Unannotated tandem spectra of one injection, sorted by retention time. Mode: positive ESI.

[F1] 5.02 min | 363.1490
strong (>30%): 363.1484
medium (5-30%): 109.0297 110.0656 134.0659 275.0753 281.0755 286.0807 318.1059 325.1743 331.1255 335.1940 343.1747 344.1181 345.1311 346.1425 361.1455
weak (<5%): 108.0773 126.0827

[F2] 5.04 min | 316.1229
strong (>30%): 130.0625 298.1150 299.1243 300.1090 316.1271
medium (5-30%): 96.0400 116.0502 145.0685 146.0633 157.0983 203.0824 268.1080 269.1352 270.1068 271.1086 282.0941 301.0855 314.1104

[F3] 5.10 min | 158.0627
strong (>30%): 103.0521 130.0622
medium (5-30%): 54.9966 76.0094 102.0421 118.0571

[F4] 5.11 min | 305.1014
strong (>30%): 123.0705 277.1133 287.0950 289.1115
medium (5-30%): 97.0050 98.0558 104.0531 108.0503 110.0711 112.0333 121.0505 122.0713 130.0742 131.0675 162.0524 278.1014 288.1337 303.1570

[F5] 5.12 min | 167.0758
strong (>30%): 94.0450 94.8592 95.0535 96.0558 107.0515 108.0740 139.0790 150.0629
medium (5-30%): 89.0233 109.0440 122.9995 138.0772

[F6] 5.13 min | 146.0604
strong (>30%): 146.0574
medium (5-30%): 89.0308 91.0492 104.0473 117.0559 118.0647 128.0430
weak (<5%): 90.0436 94.9013 103.9359 104.1391 104.9393 105.0387 113.0199 116.0388 119.0616 119.9001 129.0417

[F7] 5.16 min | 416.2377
strong (>30%): 416.2377
medium (5-30%): 108.0799 110.0597 245.1484 289.1722
weak (<5%): 99.0801 111.0480 113.1008 139.0820 263.1539 264.1031 282.1321 321.0972 356.1246 361.1472 365.3122 381.1386 398.1418

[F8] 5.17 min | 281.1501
strong (>30%): 279.1258 281.1481
medium (5-30%): 95.0792 98.0587 103.0550 105.0451 123.0954 124.0667 130.0604 137.0489 147.0846 148.0369 216.0098 262.1520 264.1031 265.0924
weak (<5%): 132.0751 149.0270

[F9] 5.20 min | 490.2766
strong (>30%): 490.2733
medium (5-30%): 108.0380 110.0545 113.0299 262.1140 264.1375 294.0806 317.1962 327.0751 339.1292 360.1531 473.2781
weak (<5%): 115.0700 260.0823 268.1010 293.1147 306.0979 325.1551

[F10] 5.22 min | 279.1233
strong (>30%): 279.1257
medium (5-30%): 96.0633 105.0606 106.0567 107.0439 108.0486 120.0460 122.0651 123.0720 124.0153 132.0646 133.9572 134.0575 145.0744 146.0549 150.0933 261.1023 263.0860

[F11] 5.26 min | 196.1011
strong (>30%): 122.0589
medium (5-30%): 91.0489 94.0632 95.0330 106.0597 107.0631 109.0729 110.0630 135.0776 137.0546 146.0581 148.0835 164.0732
weak (<5%): 96.0724 117.0715 119.0453 120.0374 121.0432

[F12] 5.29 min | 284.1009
strong (>30%): 95.0705 130.0594 131.0647 282.1030
medium (5-30%): 103.0562 109.0759 111.0526 113.9410 119.0614 123.0589 129.0783 132.0347 140.0332 143.0739 146.0579 153.0682 158.0533 165.0975

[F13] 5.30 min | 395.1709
strong (>30%): 263.1216 395.1716
medium (5-30%): 101.0652 132.0403 146.0567 262.1211 264.2166 265.1203 286.0045 320.0678 323.0399 331.1625 331.6943 332.0244 335.1330 375.1218 379.1382 393.1432

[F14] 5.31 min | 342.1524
strong (>30%): 97.0709 105.0647 123.0851 135.0773 152.0400 260.0852 279.0983 280.1419 282.0634 290.0609 296.0640 297.1241 308.0880 314.0755 317.3263 326.9574 327.1206 340.1344

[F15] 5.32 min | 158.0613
strong (>30%): 102.0481 103.0456 111.0371 130.0628
medium (5-30%): 89.0320 92.0496 95.0467 98.0781 104.0600 117.0610

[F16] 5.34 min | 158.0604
strong (>30%): 97.0629 100.0689 102.0543 103.0515 111.1000 113.0639 114.0865 116.0614 127.0455 130.0583 131.0618 138.0789
medium (5-30%): 119.9307

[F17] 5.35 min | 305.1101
strong (>30%): 277.1094 305.1066
medium (5-30%): 123.0756 278.1083
weak (<5%): 94.0595 96.0483 97.0071 107.0727 110.0738 112.0709 122.0742 124.0856 130.0614 138.0348 260.0790 276.9297 279.1079 287.0926

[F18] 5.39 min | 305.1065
strong (>30%): 277.1099 305.1084
medium (5-30%): 122.0696 123.0735 278.1129
weak (<5%): 94.0648 96.0404 97.0077 107.0550 108.0630 110.0616 111.0260 124.0775 260.0901 279.1148 287.1062 288.1037 303.1272

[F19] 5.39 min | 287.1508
strong (>30%): 287.1494
medium (5-30%): 108.0653 123.0764
weak (<5%): 103.0562 107.0703 109.0574 111.0603 115.0652 122.0678 130.0089 130.0706 132.0619 137.1018 158.0586 268.1616 270.1099 271.0928 285.1107

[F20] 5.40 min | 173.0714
strong (>30%): 101.0372 102.0391 128.0461 129.0500
medium (5-30%): 96.0838 103.0480 104.0471 112.0410 115.0895 127.0486 130.0545 133.0483 156.0416 157.0427
weak (<5%): 77.0280 117.0480 131.0690 139.0539

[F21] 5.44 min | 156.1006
strong (>30%): 91.0475 103.0566 111.0740 130.0601
medium (5-30%): 96.0426 97.0275 97.9737 98.0379 107.0637 110.0902 113.0632 120.0976 139.0772

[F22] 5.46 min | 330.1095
strong (>30%): 130.0644
medium (5-30%): 94.0538 103.0440 104.0559 110.0512 113.0172 131.0607 132.0770 146.0699 158.0600 175.0163 253.0907 271.0991 294.0999 311.1401 312.1436 314.1155 328.1582

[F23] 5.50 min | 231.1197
strong (>30%): 129.0555 130.0631
medium (5-30%): 102.0459 103.0529 105.0604 128.0555 131.0661 133.0534 156.0754 157.0698
weak (<5%): 115.0569 116.0672 125.0701 133.9229 134.0563 155.0651 158.0936 161.0467

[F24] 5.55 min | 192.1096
strong (>30%): 128.1039
medium (5-30%): 98.0563 99.0644 107.0560 108.0476 114.0884 126.0880 129.1023
weak (<5%): 90.0300 94.0598 103.0470 108.9940 117.0346 119.0533 120.0948 121.0746 130.0678 162.0746

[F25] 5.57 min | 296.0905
strong (>30%): 98.0559 103.0479 122.0732 128.0574 268.1029 269.1112
medium (5-30%): 100.0735 104.0464 118.0591 130.0660 136.0702 139.0802 146.0550 266.1167 277.1006 278.1385 291.0778 294.1200

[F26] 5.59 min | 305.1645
strong (>30%): 285.1224 286.1247 303.1347
medium (5-30%): 91.0475 118.0619 121.0636 122.1294 123.0741 126.0668 128.1031 132.0854 150.1138 158.0634 195.0947 275.1299 287.1267 288.0811 290.1246

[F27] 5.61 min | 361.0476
strong (>30%): 315.0359 333.0466 334.0497 343.1328 359.1599
medium (5-30%): 94.0572 106.0698 108.0521 121.0349 124.0732 128.0675 298.1412 307.0848 316.0325 317.0529 339.1089 342.1517 345.1662

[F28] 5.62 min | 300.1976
strong (>30%): 261.1281 283.1738 284.1968 285.1297
medium (5-30%): 97.0396 98.0585 107.0516 110.0562 118.0577 119.0372 133.0899 145.0790 155.0731 177.1045 266.1134 281.0945 282.1185 298.1435

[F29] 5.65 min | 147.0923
strong (>30%): 89.0312 104.0526 131.0594 147.0888
medium (5-30%): 103.0573 113.0181 132.0819

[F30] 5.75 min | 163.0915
strong (>30%): 105.0690
medium (5-30%): 96.0972 103.0497 106.0322 117.0526 119.0622 122.0875 132.0694 135.1074 147.0586
weak (<5%): 108.0773

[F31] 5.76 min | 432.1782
strong (>30%): 282.1212 300.1288
medium (5-30%): 96.0346 111.0503 120.0753 157.0680 270.0925 283.1212 284.2116 295.1077 301.1140 340.0074 346.0816 356.1315 397.1680 398.1444 415.1448 430.1461

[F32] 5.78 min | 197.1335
strong (>30%): 98.0541 100.0719 124.1095 141.1414
medium (5-30%): 95.0705 97.0647 101.0742 107.0557 112.0338 112.1156 115.0508 117.0583 141.0509 150.8892 152.1032 154.0690 155.0766 169.1273

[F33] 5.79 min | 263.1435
strong (>30%): 107.0482 120.0748 261.1229
medium (5-30%): 91.0504 96.0452 98.0570 103.0525 108.0505 113.0676 118.0631 119.0490 131.0577 132.0687 136.0763 137.0722 147.0901
weak (<5%): 145.0797 148.0844

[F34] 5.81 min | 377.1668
strong (>30%): 283.1075 377.1714
medium (5-30%): 110.0624 115.0607 125.0678 258.0827 260.1328 284.1081 315.0688 358.1046 362.1291 375.2060
weak (<5%): 109.0642 253.1409 307.0341 332.1001 334.1329 359.1620

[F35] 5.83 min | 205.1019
strong (>30%): 91.0473 103.0516 104.0466 105.0663 117.0565 118.0623 120.0758 131.0586 159.0932
medium (5-30%): 115.0482 116.0528 119.0757 128.0671 130.0641 132.0835 143.0651 144.0677 145.0824

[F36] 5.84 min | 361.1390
strong (>30%): 361.1375
medium (5-30%): 96.0794 97.0265 97.0634 105.0626 110.0866 117.0659 130.0636 296.0780 301.0886 311.0553 317.0700 329.1647 333.0412 342.1207 344.0573 346.1188 359.1355

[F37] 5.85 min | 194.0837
strong (>30%): 107.0505 134.0548
medium (5-30%): 98.0542 100.0720 104.0486 105.0500 106.0688 108.0621 109.0450 110.0726 112.0229 116.0424 117.0498 122.0739 133.0577 135.0459 147.0532 152.0680

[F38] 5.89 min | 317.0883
strong (>30%): 102.0892
medium (5-30%): 95.0829 109.0818 112.0213 113.0481 120.0505 123.1151 126.0826 130.0644 250.2268 256.1008 270.1008 273.2256 281.1152 299.1082 300.1338 314.6732 315.1142

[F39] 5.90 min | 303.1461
strong (>30%): 285.1204
medium (5-30%): 103.0491 111.0838 115.0590 130.0588 131.0702 133.0547 136.0671 144.0859 185.1024 273.1235 277.0202 284.1086 286.1235 301.1194
weak (<5%): 145.0726 147.1029 273.0117

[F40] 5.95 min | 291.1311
strong (>30%): 273.1226 291.1305
medium (5-30%): 130.0629 132.0394 146.0497 274.1235 289.1304
weak (<5%): 97.0231 105.0304 105.0623 107.0912 112.0693 116.0435 123.0337 147.0788 258.1242 261.1175 272.0865

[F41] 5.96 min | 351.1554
strong (>30%): 286.1243 349.1848 351.1548
medium (5-30%): 110.0888 121.0589 147.0918 148.0782 151.0928 268.1139 276.0038 288.1480 289.1016 292.0966 294.1689 306.1373 333.3006 334.1322 335.1212

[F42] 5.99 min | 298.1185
strong (>30%): 281.1452 298.1179
medium (5-30%): 106.0576 111.0567 130.0637 154.0660 160.0807 253.0911 255.1083 263.1389 265.1017 269.0816 275.1104 279.1160 282.1029 296.1571
weak (<5%): 134.0748 284.1019

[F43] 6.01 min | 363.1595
strong (>30%): 363.1554
medium (5-30%): 111.0380 301.1516 317.1289 344.1285 345.1486 347.1730 361.1537
weak (<5%): 100.0611 102.0510 124.0323 271.1368 281.0704 302.1489 331.1350 332.0760 343.1137 346.1661

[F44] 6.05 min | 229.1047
strong (>30%): 113.0724 115.0536 154.0652 155.0664 182.0820
medium (5-30%): 91.0474 103.0521 106.0565 114.0513 116.0569 117.0637 128.0546 129.0579 130.0674 140.0476 141.0528 181.0792 183.0837

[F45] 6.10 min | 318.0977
strong (>30%): 302.1689 303.0774 316.1132
medium (5-30%): 98.0587 107.0597 108.0413 120.0396 122.0264 129.0418 130.0590 270.0882 276.1452 281.0946 299.1114 300.0999 301.1103 301.2332 305.0564

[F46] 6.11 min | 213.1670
strong (>30%): 85.0717 96.9857 97.0750 98.0525 102.0386 104.0523 109.0790 111.0507 115.0497 116.0594 118.0764 120.0753 140.0418 153.1359 155.0659 170.0586 195.0836
medium (5-30%): 98.0903

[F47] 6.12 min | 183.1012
strong (>30%): 92.0604 121.0621 122.0630
medium (5-30%): 89.0449 91.0456 93.0518 94.0734 99.0395 100.0512 101.0598 103.0500 104.0505 106.0345 107.0389 108.0422 125.0995 140.0435 152.0308

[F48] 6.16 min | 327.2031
strong (>30%): 147.0920
medium (5-30%): 120.0762 132.0713 148.0925 295.1672
weak (<5%): 91.0445 104.0457 106.0669 109.0795 111.1072 131.0594 133.0732 145.0737 154.0697 157.0080 296.1738 325.1647

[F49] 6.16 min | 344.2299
strong (>30%): 327.1977
medium (5-30%): 133.0815 283.1698 328.2039
weak (<5%): 89.0495 108.0400 110.0567 112.0629 121.0602 131.0696 134.0889 137.0718 265.1491 281.1064 284.1677 309.1953 325.1866 329.2246

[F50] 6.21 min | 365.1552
strong (>30%): 365.1598
medium (5-30%): 363.1682
weak (<5%): 91.0546 94.0700 103.0627 120.1173 122.0455 147.0860 185.0494 266.9965 283.0681 293.1262 307.1203 319.2142 333.1463 346.1337 347.1295 349.3698

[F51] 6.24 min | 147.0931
strong (>30%): 104.0477 131.0591 132.0645 147.0918
medium (5-30%): 91.0511 103.0467 105.0491 106.0594 117.0559 118.0619 120.0765 145.0683
weak (<5%): 89.0330 93.0665 102.0227 107.0791 121.0747 133.0755

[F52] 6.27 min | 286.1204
strong (>30%): 116.0501 269.1204 286.1235
medium (5-30%): 89.0333 95.0529 99.0052 100.9967 105.0548 123.0893 124.0709 128.0474 131.0488 133.0595 162.0557 163.1040 266.1610 270.0947 271.1089

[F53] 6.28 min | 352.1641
strong (>30%): 352.1642
medium (5-30%): 93.0601 99.0659 103.0852 106.0563 109.0579 130.0520 135.0617 140.0698 172.0963 172.1726 270.1230 289.1089 290.0744 296.0358 333.1060 334.1909 350.1728

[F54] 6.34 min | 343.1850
strong (>30%): 343.1836
medium (5-30%): 105.0658 109.0782 121.0618 325.1751
weak (<5%): 97.0696 106.0804 108.0616 110.0736 114.0504 115.0317 133.0794 147.0915 153.1298 281.1901 324.1286 327.1837 341.1291

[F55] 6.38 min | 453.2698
strong (>30%): 111.0894 114.0815 124.1095 153.1383 227.1420
medium (5-30%): 94.0632 96.0392 98.0540 112.0852 113.0701 115.0951 125.1028 126.1238 136.1043 147.0868 181.1334 228.1384 451.1780

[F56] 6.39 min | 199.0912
strong (>30%): 126.0437 127.0518 128.0495 129.0466 154.0653 155.0626 181.0767
medium (5-30%): 101.0325 103.0488 113.0354 115.0498 117.0596 130.0567 145.0654 146.0600 153.0594 156.0642 182.0809

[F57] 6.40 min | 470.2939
strong (>30%): 130.0621
medium (5-30%): 111.0888 114.0877 119.0868 124.1137 126.1238 153.1361 154.0619 155.0613 181.1975 225.1149 227.1373 273.0873 293.0978 338.1166 340.1212 369.0914 468.1679

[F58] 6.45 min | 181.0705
strong (>30%): 103.0543 121.0641
medium (5-30%): 91.0502 122.0663
weak (<5%): 92.0545 93.0594 99.0423 101.0349 102.0544 104.0518 110.0597 117.0571 119.0483 126.0395 128.0526 129.0361 138.1023 154.0601

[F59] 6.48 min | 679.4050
strong (>30%): 453.2625 455.1365 456.1526 677.2854
medium (5-30%): 128.0777 268.1916 289.0317 303.1274 342.0006 344.1588 347.1229 437.1958 451.1274 454.1386 454.2502 497.1596 549.0894 676.2661

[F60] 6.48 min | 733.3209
strong (>30%): 506.1800 507.1843
medium (5-30%): 281.0659 299.0644 341.0674 348.0960 463.1307 489.1777 504.1905 505.1632 508.1825 524.1923 525.1996 549.2405
weak (<5%): 285.0928 322.0734 366.1217 548.2174

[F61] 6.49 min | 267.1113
strong (>30%): 105.0695 109.0627 112.1004 113.0640 114.0821 123.1030 130.0704 134.0603 136.0701 148.0723 249.0956 251.1870 265.1119
medium (5-30%): 104.0479 108.0754 117.0549 144.0738 153.1466

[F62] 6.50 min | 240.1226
strong (>30%): 128.0504 154.0673 155.0628 181.0744
medium (5-30%): 91.0519 103.0486 115.0511 117.0526 121.0685 127.0558 145.0811 153.0591 179.0602 182.0809
weak (<5%): 108.0425 109.0075 111.0404 166.0514

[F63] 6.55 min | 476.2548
strong (>30%): 91.0525 95.0414 130.0609 249.1346 254.0929 268.1119 269.1072 273.0573 276.1460 281.1057 337.1635 342.1159 346.1962 384.1786 413.1578 458.1404 460.1406 474.2666

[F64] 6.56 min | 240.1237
strong (>30%): 154.0644 155.0633 181.0789
medium (5-30%): 103.0553 115.0489 127.0510 128.0493 129.0425 130.0664 145.0652 153.0566 156.0593 169.0741
weak (<5%): 108.0416 117.0588 179.0611 180.0668 182.0835

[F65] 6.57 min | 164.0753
strong (>30%): 95.0301 96.0371 105.0722 119.0743
medium (5-30%): 56.9362 104.9701 106.0659 108.0433 116.0459 118.0367 121.0486 147.0854

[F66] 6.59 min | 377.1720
strong (>30%): 147.0872 283.1052 315.1716 323.1879 359.1778 375.1735
medium (5-30%): 97.0581 103.0475 143.0724 168.0871 197.9227 268.1044 274.1313 284.1016 285.1172 341.2157 345.1240 346.1393

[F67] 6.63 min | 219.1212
strong (>30%): 104.0439 131.0591 132.0722 145.0751
medium (5-30%): 91.0516 103.0566 105.0610 106.0682 117.0584 118.0750 120.0819 130.0706 133.0624 144.0671 147.0911 160.1043 169.0854 172.0738

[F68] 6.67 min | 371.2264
strong (>30%): 117.0620 287.0680 321.0703 327.1673 338.0762 339.1176 352.1302 369.1572
medium (5-30%): 95.0434 123.0755 130.0584 146.0534 268.0307 279.2135 284.1469 309.1035 313.2826 340.1262

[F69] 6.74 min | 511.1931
strong (>30%): 379.1501 511.1915
medium (5-30%): 380.1537
weak (<5%): 107.0443 202.0629 261.1198 278.0782 333.1023 334.1213 335.1180 340.1543 343.1294 360.0850 361.1304 362.1725 381.1419 384.1566 509.1994

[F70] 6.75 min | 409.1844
strong (>30%): 123.0875 130.0697 262.0791 276.1281 277.1070 279.1239 288.1216 288.2301 303.1245 320.0435 333.1300 347.1204 361.1462 371.1025 377.1603 407.0867
medium (5-30%): 122.0563 327.1331

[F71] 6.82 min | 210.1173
strong (>30%): 91.0494 119.0495 151.0760
medium (5-30%): 92.0521 95.0476 107.0497 108.0546 115.0513 120.0511 136.0489 137.0567 152.0779
weak (<5%): 96.0515 99.0399 103.0539 105.0673 109.0748 123.0862

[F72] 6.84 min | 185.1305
strong (>30%): 92.0529 112.1119 113.0672 131.0600
medium (5-30%): 115.0611 120.0765 124.0789
weak (<5%): 144.9944

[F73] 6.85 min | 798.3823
strong (>30%): 261.1218 262.1269 521.2375
medium (5-30%): 120.0821 522.2419
weak (<5%): 121.0867 263.1246 278.1534 280.0827 410.1462 523.2433 524.2360 538.2458 540.1671 541.1688

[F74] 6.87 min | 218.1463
strong (>30%): 108.0432 123.0668 150.0777
medium (5-30%): 94.0443 96.0499 106.0408 109.0480 133.0483 135.0510 151.0825 162.0783
weak (<5%): 103.0537 107.0411 110.0479 117.0549 119.0325 128.0905 131.0620

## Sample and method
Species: Bacteria (unidentified marine isolate)
Acquired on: micrOTOF-Q II
Preparation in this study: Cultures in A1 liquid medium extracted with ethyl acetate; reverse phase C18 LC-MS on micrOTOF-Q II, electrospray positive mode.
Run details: extract: ethyl acetate; method: C18 reverse phase, ESI positive, micrOTOF-Q II; insecticidal activity class: C; medium: A1 liquid medium; material: bacterial culture extract
Study: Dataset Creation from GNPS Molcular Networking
